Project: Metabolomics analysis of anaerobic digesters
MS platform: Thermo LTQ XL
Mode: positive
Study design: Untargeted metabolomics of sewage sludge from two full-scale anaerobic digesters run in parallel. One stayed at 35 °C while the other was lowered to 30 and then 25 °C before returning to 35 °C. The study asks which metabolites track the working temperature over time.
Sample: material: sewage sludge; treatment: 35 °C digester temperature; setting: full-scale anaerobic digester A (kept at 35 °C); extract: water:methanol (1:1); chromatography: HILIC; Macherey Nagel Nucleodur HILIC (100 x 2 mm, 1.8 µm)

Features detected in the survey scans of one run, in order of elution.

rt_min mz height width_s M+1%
12.53 459.137 1.5e4 27 -
12.53 402.046 1.4e4 59 -
12.53 82.945 1.1e4 7 -
12.54 217.104 1.1e4 13 -
12.56 325.073 8.7e4 22 -
12.56 138.938 3.5e4 103 -
12.56 176.139 2.7e4 86 -
12.56 268.102 2.6e4 10 -
12.56 112.895 2.2e4 17 -
12.56 243.287 1.3e4 25 -
12.56 117.113 1.3e4 17 -
12.59 158.996 2.8e4 6 -
12.59 286.098 1.7e4 30 -
12.59 605.884 1.2e4 6 -
12.59 106.971 9.6e3 20 -
12.63 346.162 1.9e4 42 -
12.65 74.096 1.0e5 32 -
12.65 610.178 1.2e4 12 -
12.65 391.284 1.2e4 43 -
12.66 324.077 1.3e4 21 -
12.66 305.157 1.2e4 13 -
12.66 370.295 1.1e4 17 -
12.67 288.110 1.7e5 111 -
12.67 240.015 9.4e3 12 -
12.69 123.091 1.6e5 31 -
12.69 165.109 9.9e4 12 -
12.70 286.108 5.7e4 14 -
12.70 286.120 4.8e4 32 -
12.70 164.106 4.2e4 18 -
12.70 345.170 2.8e4 34 -
12.70 120.968 2.0e4 14 -
12.70 324.061 1.8e4 16 -
12.70 98.918 1.6e4 12 -
12.70 146.093 1.5e4 15 -
12.70 411.321 9.1e3 11 -
12.72 204.141 2.4e4 36 -
12.72 289.113 1.8e4 23 -
12.72 151.096 1.2e4 10 -
12.73 308.086 1.2e4 6 -
12.73 288.120 1.1e4 5 -
12.75 82.026 1.6e4 7 -
12.75 258.110 1.1e4 4 -
12.76 270.093 9.4e3 12 -
12.76 384.025 9.3e3 12 -
12.78 463.301 3.5e4 91 -
12.78 268.103 3.2e4 28 -
12.78 286.100 2.0e4 13 -
12.78 286.128 1.6e4 27 -
12.78 269.100 1.3e4 9 -
12.78 59.061 1.1e4 5 -
12.79 386.073 1.5e4 29 -
12.81 326.067 5.8e4 29 -
12.81 268.097 2.9e4 12 -
12.82 288.117 2.7e4 10 -
12.82 308.102 2.3e4 12 -
12.84 123.091 2.2e5 9 -
12.84 222.152 1.7e4 55 -
12.84 551.353 1.2e4 17 -
12.85 74.096 1.1e5 13 -
12.85 120.964 1.3e4 7 -
12.87 242.087 2.1e4 17 -
12.87 324.076 8.7e3 11 -
12.87 286.254 8.0e3 21 -
12.88 80.948 2.5e4 25 -
12.88 286.129 1.4e4 14 -
12.90 375.250 1.1e4 41 -
12.90 117.113 9.1e3 14 -
12.91 325.072 6.0e4 5 -
12.91 78.955 8.4e3 17 -
12.93 104.994 9.0e3 4 -
12.96 164.106 3.5e4 17 -
12.96 308.086 1.0e4 6 -
12.96 168.123 8.6e3 14 -
12.97 131.162 1.0e4 13 -
12.99 114.091 1.5e4 20 -
12.99 289.113 1.4e4 14 -
12.99 341.023 1.0e4 12 -
12.99 179.035 8.5e3 10 -
12.99 64.030 7.9e3 12 -
13.02 325.073 7.2e4 17 -
13.02 117.113 1.0e4 11 -
13.02 243.287 8.4e3 4 -
13.03 112.896 2.1e4 10 -
13.04 101.071 4.3e4 41 -
13.04 82.026 1.7e4 19 -
13.04 269.100 1.1e4 19 -
13.04 193.142 9.9e3 13 -
13.06 165.013 5.4e4 13 -
13.06 118.086 4.3e4 59 -
13.06 364.091 3.9e4 75 -
13.06 507.328 3.0e4 74 -
13.06 112.895 2.6e4 21 -
13.06 286.122 2.2e4 10 -
13.06 639.405 1.2e4 14 -
13.06 370.295 1.1e4 10 -
13.06 595.379 8.9e3 9 -
13.07 165.109 1.3e5 22 -
13.07 419.276 3.7e4 60 -
13.07 628.397 1.4e4 8 -
13.07 261.130 1.0e4 10 -
13.07 480.279 8.0e3 11 -
13.09 123.091 2.5e5 17 -
13.09 628.147 1.6e4 13 -
13.09 305.157 8.0e3 18 -
13.10 164.107 4.9e4 12 -
13.10 650.412 1.3e4 4 -
13.10 286.083 9.7e3 4 -
13.12 268.097 2.9e4 6 -
13.13 207.159 1.0e4 22 -
13.13 121.969 9.2e3 22 -
13.13 167.110 8.4e3 4 -
13.15 140.001 1.0e5 24 -
13.15 239.106 2.4e4 4 -
13.15 124.095 1.2e4 5 -
13.16 326.068 3.8e4 8 -
13.16 65.019 2.3e4 32 -
13.16 104.107 2.2e4 4 -
13.16 82.026 1.7e4 6 -
13.16 153.090 9.2e3 8 -
13.18 639.154 1.4e4 16 50
13.18 289.113 1.2e4 26 -
13.19 325.049 8.3e3 18 -
13.21 455.347 1.3e4 17 -
13.21 551.354 8.9e3 9 -
13.22 146.094 2.1e4 20 -
13.22 502.373 1.6e4 53 -
13.22 308.101 9.5e3 7 -
13.22 163.132 9.0e3 5 -
13.24 77.071 1.8e4 55 -
13.25 105.042 4.8e4 45 -
13.25 164.106 4.3e4 7 -
13.25 306.263 1.1e4 31 -
13.25 166.113 1.0e4 22 -
13.27 114.892 1.1e4 48 -
13.27 193.142 9.6e3 19 -
13.28 123.091 3.6e5 10 -
13.31 164.107 5.5e4 9 -
13.31 112.895 2.2e4 15 -
13.31 398.003 9.6e3 21 -
13.31 261.130 9.1e3 20 -
13.33 268.103 2.3e4 24 -
13.33 650.161 1.4e4 20 -
13.33 420.279 1.0e4 37 -
13.34 661.168 1.1e4 24 -
13.34 164.099 1.0e4 12 -
13.36 178.125 5.7e4 85 -
13.36 325.073 4.7e4 20 -
13.36 567.328 1.6e4 43 -
13.36 164.079 1.1e4 18 -
13.36 286.097 9.4e3 10 -
13.37 123.091 2.3e5 4 -
13.39 326.068 3.1e4 24 -
13.39 217.104 1.3e4 26 -
13.39 83.060 1.1e4 15 -
13.39 611.355 9.7e3 10 -
13.42 74.096 1.3e5 44 -
13.42 242.087 1.8e4 18 -
13.43 82.026 1.5e4 14 -
13.43 464.306 1.3e4 51 -
13.43 193.144 1.2e4 12 -
13.45 112.895 2.4e4 26 -
13.45 360.958 1.4e4 25 -
13.45 59.047 8.4e3 16 -
13.47 309.098 3.5e4 17 -
13.49 98.918 1.2e4 30 -
13.49 402.046 8.0e3 14 -
13.50 192.141 1.0e5 89 -
13.50 124.086 1.4e4 20 -
13.50 79.991 1.4e4 15 -
13.50 672.172 1.1e4 5 -
13.52 81.987 6.6e4 91 -
13.52 122.964 1.4e4 9 -
13.52 146.099 1.3e4 48 -
13.53 164.099 1.6e4 7 -
13.53 660.916 1.4e4 12 50
13.53 164.120 1.2e4 8 -
13.55 82.026 1.4e4 88 -
13.56 286.107 2.5e4 21 -
13.56 166.112 1.6e4 8 -
13.56 284.085 1.5e4 28 -
13.56 114.091 1.3e4 21 -
13.56 420.970 1.0e4 8 -
13.58 131.117 1.1e5 14 -
13.58 164.106 7.4e4 16 -
13.58 98.975 3.6e4 4 -
13.59 196.952 3.8e5 5 -
13.59 222.005 8.8e4 82 -
13.59 384.081 4.5e4 31 -
13.59 200.018 4.1e4 7 -
13.59 213.934 1.1e4 12 -
13.61 197.960 1.1e4 19 -
13.61 274.273 9.4e3 18 -
13.62 158.012 2.5e5 30 -
13.62 60.063 2.9e4 19 -
13.62 474.974 2.3e4 4 -
13.64 344.984 1.2e4 9 -
13.64 192.052 1.2e4 8 -
13.65 180.978 3.3e5 43 -
13.65 199.039 2.5e5 13 -
13.65 165.109 2.4e5 30 -
